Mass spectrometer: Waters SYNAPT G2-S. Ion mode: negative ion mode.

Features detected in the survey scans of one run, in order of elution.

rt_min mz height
0.37 446.901 3.1e2
0.37 650.854 2.0e2
0.51 582.869 2.5e2
0.70 352.850 1.4e3
0.76 119.035 1.6e3
0.85 115.004 1.3e3
0.85 103.040 1.1e3
0.85 191.360 1.0e3
0.85 191.399 7.7e2
0.85 130.051 5.6e2
0.85 567.046 5.1e2
0.91 247.837 2.0e3
0.91 288.984 1.5e3
0.91 339.088 1.4e3
0.91 153.029 1.4e3
0.99 468.866 1.7e3
0.99 258.989 1.3e3
0.99 151.887 1.0e3
0.99 463.095 6.5e2
0.99 577.920 4.0e2
0.99 484.841 3.4e2
1.04 151.026 2.1e3
1.04 199.941 1.1e3
1.04 457.970 1.1e3
1.10 213.000 1.1e3
1.10 354.929 7.7e2
1.10 426.024 7.1e2
1.10 263.101 4.1e2
1.18 390.983 2.0e3
1.18 440.005 1.9e3
1.18 188.056 1.7e3
1.18 329.084 1.6e3
1.18 406.957 1.2e3
1.18 485.077 5.5e2
1.24 243.990 2.1e3
1.24 257.076 1.8e3
1.24 274.955 1.5e3
1.24 312.900 1.5e3
1.24 427.957 1.3e3
1.24 331.964 1.2e3
1.24 517.007 1.1e3
1.24 327.079 7.5e2
1.24 479.035 5.8e2
1.24 221.002 3.7e2
1.24 289.085 3.7e2
1.32 249.973 1.6e3
1.32 217.975 1.5e3
1.32 197.067 1.2e3
1.32 353.948 1.2e3
1.32 398.003 1.1e3
1.32 267.094 1.1e3
1.32 369.919 5.2e2
1.32 227.102 3.3e2
1.32 216.918 3.2e2
1.38 216.032 1.7e3
1.38 365.044 1.3e3
1.38 149.046 1.2e3
1.38 463.012 6.9e2
1.38 229.118 6.6e2
1.38 159.029 6.3e2
1.46 250.037 9.6e2
1.46 152.071 8.3e2
1.46 344.037 3.3e2
1.51 108.045 2.1e3
1.51 163.061 2.1e3
1.51 135.031 2.0e3
1.51 103.040 1.4e3
1.51 163.025 1.0e3
1.51 260.001 6.5e2
1.51 145.931 5.6e2
1.51 267.013 3.2e2
1.57 436.998 1.9e3
1.57 143.035 1.9e3
1.57 385.033 1.7e3
1.57 174.955 5.4e2
1.57 212.001 5.0e2
1.65 269.075 1.6e3
1.65 339.028 1.5e3
1.65 405.097 1.3e3
1.65 234.989 1.2e3
1.65 147.045 1.0e3
1.65 173.044 7.6e2
1.65 116.928 6.0e2
1.71 299.031 2.0e3
1.71 101.060 1.6e3
1.71 198.076 1.4e3
1.71 220.063 1.4e3
1.71 266.069 1.4e3
1.71 202.071 1.2e3
1.71 290.031 1.2e3
1.71 129.056 1.1e3
1.71 187.024 9.6e2
1.71 115.040 9.3e2
1.79 173.986 8.6e2
1.79 139.003 5.3e2
1.85 293.084 2.0e3
1.85 333.078 1.7e3
1.85 387.087 1.5e3
1.85 375.086 1.2e3
1.85 213.087 1.0e3
1.93 275.110 2.0e3
1.93 435.180 1.4e3
1.93 183.029 6.1e2
1.99 391.118 1.8e3
1.99 413.102 1.8e3
1.99 423.125 1.1e3
1.99 117.055 1.1e3
2.05 395.148 2.0e3
2.05 228.085 2.0e3
2.05 431.148 1.8e3
2.05 290.066 1.8e3
2.05 143.071 1.6e3
2.05 373.071 1.6e3
2.05 433.162 1.3e3
2.13 301.077 1.7e3
2.13 445.162 1.4e3
2.19 287.147 2.1e3
2.19 421.163 2.0e3
2.19 461.192 1.5e3
2.19 351.142 1.4e3
2.19 437.100 1.1e3
2.27 195.065 2.0e3
2.27 257.100 1.4e3
2.41 365.175 1.4e3
2.41 292.118 8.8e2
2.47 239.089 1.8e3
2.47 377.176 1.2e3
2.47 427.152 1.0e3
2.47 345.113 9.7e2
2.53 391.154 2.0e3
2.53 181.086 1.9e3
2.53 471.177 1.8e3
2.53 570.115 1.7e3
2.53 318.098 1.4e3
2.53 596.129 8.9e2
2.53 616.193 8.6e2
2.61 335.073 1.7e3
2.61 393.169 1.6e3
2.61 203.127 6.5e2
2.67 437.008 1.7e3
2.67 618.204 1.4e3
2.75 363.125 1.6e3
2.81 560.166 1.1e3
2.89 351.065 2.0e3
2.89 320.113 1.9e3
2.95 225.075 1.4e3
2.95 380.171 1.2e3
2.95 569.120 1.0e3
3.01 571.136 1.1e3
3.01 191.018 1.1e3
3.01 435.180 7.1e2
3.01 378.154 4.8e2
3.09 585.115 1.5e3
3.09 319.135 1.2e3
3.09 332.113 1.1e3
3.09 405.045 1.1e3
3.09 273.168 8.3e2
3.09 213.112 7.5e2
3.09 347.132 7.0e2
3.09 111.008 6.1e2
3.09 471.140 4.5e2
3.09 177.029 4.1e2
3.15 331.135 2.1e3
3.15 443.147 2.0e3
3.15 171.102 1.8e3
3.15 241.106 1.8e3
3.15 315.177 1.2e3
3.15 455.147 1.1e3
3.15 215.127 9.2e2
3.15 335.166 9.1e2
3.15 257.137 6.1e2
3.15 417.134 4.7e2
3.23 134.061 2.1e3
3.23 346.127 1.4e3
3.23 371.127 1.4e3
3.23 417.170 1.3e3
3.23 181.086 1.3e3
3.23 199.133 1.2e3
3.23 357.150 9.3e2
3.23 203.127 9.0e2
3.23 333.188 6.3e2
3.28 370.072 1.6e3
3.28 461.149 1.5e3
3.28 246.036 9.9e2
3.28 629.240 8.0e2
3.28 331.084 6.1e2
3.28 391.189 4.5e2
3.28 374.146 3.9e2
3.36 405.169 2.1e3
3.36 167.070 1.7e3
3.36 251.088 1.0e3
3.36 489.187 4.3e2
3.42 229.106 1.3e3
3.42 497.189 1.3e3
3.42 451.115 1.2e3
3.42 549.110 1.1e3
3.42 313.161 1.0e3
3.42 497.177 8.2e2
3.42 320.149 7.6e2
3.42 473.190 7.0e2
